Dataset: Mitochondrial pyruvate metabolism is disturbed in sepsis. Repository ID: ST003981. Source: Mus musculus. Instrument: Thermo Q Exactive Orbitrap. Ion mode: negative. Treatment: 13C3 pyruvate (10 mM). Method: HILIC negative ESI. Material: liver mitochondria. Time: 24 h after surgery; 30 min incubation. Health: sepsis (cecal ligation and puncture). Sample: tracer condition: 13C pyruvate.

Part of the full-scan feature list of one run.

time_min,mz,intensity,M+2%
31.41,339.207,1.1e7,31
31.41,367.242,4.4e6,32
31.41,636.510,3.7e6,-
31.41,101.934,2.5e6,-
31.41,280.226,1.6e6,-
31.41,844.517,9.0e5,-
31.41,745.500,8.1e5,-
31.41,610.482,7.2e5,-
31.41,117.925,6.4e5,-
31.41,341.278,6.3e5,-
31.41,629.454,6.1e5,-
31.41,303.285,5.4e5,-
31.41,434.293,5.1e5,-
31.41,701.581,4.9e5,-
31.42,389.234,2.1e6,-
31.42,379.156,1.3e6,-
31.42,306.241,9.2e5,-
31.42,605.454,8.0e5,-
31.43,493.363,2.1e6,-
31.43,712.490,1.2e6,-
31.43,72.717,1.0e6,-
31.43,132.942,9.7e5,-
31.43,331.225,6.6e5,-
31.44,635.506,9.1e6,-
31.44,303.240,4.3e6,-
31.44,923.500,2.7e6,24
31.44,749.591,1.8e6,-
31.44,117.919,1.7e6,-
31.44,461.247,1.3e6,-
31.44,133.923,7.2e5,-
31.44,102.932,7.0e5,-
31.44,827.567,7.0e5,-
31.44,613.513,6.7e5,-
31.44,259.232,6.0e5,-
31.44,586.482,5.8e5,-
31.44,278.223,5.1e5,-
31.45,303.226,1.2e7,-
31.45,649.522,3.3e6,-
31.45,212.071,1.9e6,-
31.45,110.976,1.7e6,-
31.45,361.233,1.4e6,-
31.45,885.545,7.1e5,-
31.45,295.227,5.8e5,-
31.45,426.340,5.7e5,-
31.45,869.520,5.6e5,-
31.45,319.225,5.4e5,-
31.46,339.251,9.2e5,-
31.46,341.267,6.2e5,-
31.46,278.599,4.9e5,-
31.47,279.223,8.7e6,-
31.47,279.218,1.9e6,-
31.47,532.387,1.2e6,-
31.47,538.356,1.1e6,-
31.47,803.568,6.3e5,-
31.47,114.934,6.0e5,-
31.47,279.867,5.6e5,-
31.48,325.236,1.9e6,-
31.48,279.216,1.6e6,-
31.48,562.356,7.1e5,-
31.48,408.310,5.1e5,-
31.48,214.081,4.9e5,-
31.48,612.510,2.5e6,-
31.48,170.118,2.0e6,-
31.48,375.218,1.0e6,-
31.48,175.097,4.8e5,-
31.50,625.522,2.7e6,-
31.50,677.582,5.9e5,-
31.51,279.224,9.1e6,-
31.51,132.923,5.3e6,-
31.51,315.207,5.1e6,37
31.51,581.454,7.1e5,-
31.51,726.595,7.0e5,-
31.51,145.014,6.7e5,-
31.51,469.436,6.6e5,-
31.51,822.561,6.3e5,-
31.51,562.482,4.9e5,-
31.52,116.928,1.2e7,-
31.52,611.507,6.9e6,-
31.52,116.921,6.4e6,-
31.52,113.926,3.1e6,-
31.52,128.950,1.7e6,-
31.52,98.939,1.1e6,-
31.52,282.239,7.8e5,-
31.52,740.512,5.5e5,-
31.52,435.315,5.2e5,-
31.53,279.225,7.3e6,-
31.53,303.224,1.5e6,-
31.53,280.244,1.4e6,-
31.54,462.332,7.6e5,-
31.54,846.561,6.1e5,-
31.55,725.592,1.4e6,-
31.55,798.562,7.7e5,-
31.55,802.593,6.1e5,-
31.55,280.245,4.9e5,-
31.56,411.321,7.5e5,-
31.56,402.311,7.3e5,-
31.57,405.266,7.5e5,-
31.59,268.235,1.7e6,-
31.59,481.298,5.8e5,-
31.60,658.577,2.2e6,11
